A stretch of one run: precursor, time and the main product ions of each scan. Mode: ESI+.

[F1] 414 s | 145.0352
60.987 5
62.930 24
78.998 7
84.960 4
97.008 15
103.956 8
104.009 4
121.966 54
122.019 100
145.035 25

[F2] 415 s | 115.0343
69.071 100
70.066 54
73.077 17
80.058 20

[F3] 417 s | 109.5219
77.999 12
86.007 4
87.004 100
96.010 13

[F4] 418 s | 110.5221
56.966 9
60.045 6
69.045 5
72.938 7
77.999 10
87.004 100
88.005 19
88.024 12
90.948 4
96.010 11
97.010 13
99.014 7

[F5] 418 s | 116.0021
58.066 5
60.045 4
70.066 100

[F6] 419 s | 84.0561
56.050 79
84.056 100

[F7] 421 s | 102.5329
56.966 100
70.013 15
79.018 30
88.024 15

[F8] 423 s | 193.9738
58.066 25
107.049 19
135.044 100

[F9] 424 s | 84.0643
56.050 100

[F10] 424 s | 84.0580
56.050 71
84.056 100

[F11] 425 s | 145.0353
62.930 35
84.960 5
97.008 17
103.956 8
104.009 5
121.966 88
122.019 100
145.035 26

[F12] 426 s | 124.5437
83.061 100
84.045 15
84.056 25
107.061 29

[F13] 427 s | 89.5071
61.029 8
72.045 17
72.081 100

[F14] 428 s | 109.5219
72.938 5
77.999 12
87.004 100
96.010 14

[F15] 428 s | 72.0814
55.018 3
55.055 34
57.058 10
72.081 100

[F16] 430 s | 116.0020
56.966 4
70.066 100

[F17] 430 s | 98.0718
56.965 100
57.045 5
98.072 83

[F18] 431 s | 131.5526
86.097 100
99.003 14
122.019 34

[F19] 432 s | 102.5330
56.965 100
70.013 14
79.018 48
88.024 18

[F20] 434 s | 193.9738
58.066 27
107.049 19
135.044 100

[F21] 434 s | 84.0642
56.050 100

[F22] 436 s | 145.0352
62.930 48
78.997 6
97.008 7
103.956 14
121.966 100
122.019 70
145.035 21

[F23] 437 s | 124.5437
83.061 100
84.045 12
84.056 21
107.061 30

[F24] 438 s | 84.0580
55.919 3
56.050 59
84.056 100

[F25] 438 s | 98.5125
56.966 100
57.045 9
70.066 10

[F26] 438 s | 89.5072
61.029 7
72.045 12
72.081 100

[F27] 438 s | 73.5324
55.585 10
56.050 100
57.034 21

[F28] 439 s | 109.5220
72.938 5
77.999 10
86.007 6
87.004 100
96.010 12

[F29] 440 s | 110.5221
56.965 6
69.045 5
72.938 8
77.999 12
87.004 100
88.005 23
88.024 7
90.948 5
96.010 10
97.010 15
99.014 7

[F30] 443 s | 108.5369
67.055 10
77.002 28
86.007 100
95.012 7

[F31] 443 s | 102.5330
56.966 100
70.013 13
79.018 34
88.024 24

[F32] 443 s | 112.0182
56.966 19
68.008 5
77.013 19
86.018 6
88.023 5
89.002 100
95.025 4
98.008 54
112.019 10

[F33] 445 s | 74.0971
56.050 12
57.034 6
57.046 1
57.071 1
57.963 1
70.893 3
74.097 100

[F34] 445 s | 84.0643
56.050 100

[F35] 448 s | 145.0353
62.930 43
97.008 5
103.956 9
121.966 100
122.019 35
145.035 8

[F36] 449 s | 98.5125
56.966 100
57.045 16
70.066 7

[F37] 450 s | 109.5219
69.045 4
72.938 4
77.999 12
87.004 100
96.010 12

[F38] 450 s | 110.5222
56.965 6
69.045 6
72.938 6
77.999 14
87.004 100
88.005 30
88.023 5
96.010 13
97.010 18
99.014 6

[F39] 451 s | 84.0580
56.050 59
66.889 3
84.056 100

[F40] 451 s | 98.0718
56.965 57
57.045 6
70.066 6
98.072 100

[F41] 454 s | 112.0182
56.965 16
61.040 5
70.066 4
77.013 22
79.997 6
89.002 100
94.065 6
98.008 62
100.012 4
112.018 23

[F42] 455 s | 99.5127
55.055 79
57.963 41
72.045 44
82.029 47
83.013 95
83.086 100

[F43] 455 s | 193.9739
58.066 24
107.049 19
135.044 100

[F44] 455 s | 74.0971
56.050 13
57.034 7
57.045 1
57.071 1
70.893 1
70.896 1
74.097 100

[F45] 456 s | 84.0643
56.050 100

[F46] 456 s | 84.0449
56.050 19
84.045 100

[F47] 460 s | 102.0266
56.965 100
70.013 10
79.018 44
88.024 20

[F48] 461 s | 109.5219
69.045 5
72.938 5
77.999 13
86.007 5
87.004 100
96.010 12
98.014 5

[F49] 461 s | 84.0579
56.050 65
63.894 3
84.056 100

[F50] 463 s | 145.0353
62.930 42
103.956 14
121.966 100
122.019 20
145.035 7

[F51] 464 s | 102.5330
56.966 100
70.013 14
79.018 41
88.023 20

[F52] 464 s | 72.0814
55.019 3
55.055 37
56.050 2
57.058 12
72.081 100

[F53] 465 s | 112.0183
56.966 5
77.013 4
89.002 100
98.008 69
100.012 4
107.013 5
112.018 29

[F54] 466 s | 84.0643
56.050 100

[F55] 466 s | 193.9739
58.066 26
107.049 18
135.044 100
176.070 6

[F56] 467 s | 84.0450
56.050 22
84.045 100

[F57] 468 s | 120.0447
67.009 5
74.061 9
102.092 100
120.045 12

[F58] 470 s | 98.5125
56.965 100
57.045 35
69.976 6
70.066 13

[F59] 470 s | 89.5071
61.029 6
70.910 5
72.045 9
72.081 100

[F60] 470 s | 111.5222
56.966 7
70.066 6
80.011 5
88.005 100
89.002 50
97.010 33
98.008 28

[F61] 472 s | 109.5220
69.045 7
72.938 5
77.999 11
87.004 100
96.010 11
98.014 9

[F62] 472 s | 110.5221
69.045 8
72.938 8
77.999 13
87.004 100
88.005 59
93.045 4
96.010 11
97.010 36
99.014 9

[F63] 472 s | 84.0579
56.050 59
65.035 3
72.071 5
84.056 100

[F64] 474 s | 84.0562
56.050 65
84.056 100

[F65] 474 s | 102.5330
56.965 100
70.013 10
79.018 37
88.024 18

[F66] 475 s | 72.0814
55.019 3
55.055 35
57.058 7
72.081 100

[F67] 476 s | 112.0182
88.005 8
89.002 100
98.008 48
100.011 4
112.018 22

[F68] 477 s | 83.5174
56.050 100
63.373 45
66.793 55
69.666 39

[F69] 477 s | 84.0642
56.050 100

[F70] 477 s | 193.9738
58.066 28
107.049 18
135.044 100
176.071 4

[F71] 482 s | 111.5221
88.005 100
89.002 46
97.010 53
98.008 22

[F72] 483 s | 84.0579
56.050 56
73.039 3
84.056 100

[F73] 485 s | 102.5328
56.965 100
70.013 16
79.018 40
88.024 13

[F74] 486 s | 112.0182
88.005 7
89.002 100
98.008 61
112.018 23

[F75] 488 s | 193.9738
58.066 27
107.049 19
135.044 100

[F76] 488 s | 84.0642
54.047 5
56.050 100
57.071 7
58.018 6

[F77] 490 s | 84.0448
56.050 23
84.045 100

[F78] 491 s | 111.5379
54.959 4
57.935 7
70.066 6
78.999 5
79.997 6
88.005 100
89.002 96
97.010 86
98.008 56
100.012 8

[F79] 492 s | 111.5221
78.999 5
88.005 100
89.002 40
97.010 74
98.007 25

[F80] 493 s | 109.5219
69.045 12
77.999 15
87.004 100
93.045 5
96.010 10
98.014 18

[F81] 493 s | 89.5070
61.029 10
72.045 9
72.081 100

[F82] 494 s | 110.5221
69.045 11
77.999 9
78.999 4
87.004 59
88.005 100
96.010 6
97.010 55
99.014 6
106.015 4

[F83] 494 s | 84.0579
56.050 71
84.056 100

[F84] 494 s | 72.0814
55.018 6
55.055 43
56.050 3
57.058 10
72.081 100

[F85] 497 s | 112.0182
79.997 7
88.005 6
89.002 100
97.010 5
98.008 58
101.011 7
107.013 6
112.018 29

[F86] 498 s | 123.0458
56.965 95
79.018 36
80.050 100
82.065 36
88.024 28
95.049 30
96.045 38

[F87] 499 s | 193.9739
58.066 24
107.049 17
135.044 100
176.070 5

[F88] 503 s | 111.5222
70.066 6
88.005 100
89.002 47
97.010 54
98.008 21
100.014 5

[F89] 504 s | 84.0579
56.050 61
84.056 100

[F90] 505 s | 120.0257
80.876 6
98.956 6
102.092 100

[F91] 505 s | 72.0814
53.039 1
55.018 2
55.055 36
56.050 2
57.058 11
72.081 100

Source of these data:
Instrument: Q Exactive Plus
Material: backyard soil
Extract: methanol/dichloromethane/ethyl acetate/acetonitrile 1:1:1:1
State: MO
Setting: city: Blue Springs
Method: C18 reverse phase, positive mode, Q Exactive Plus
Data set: Universtiy of Oklahoma USA soils 2019
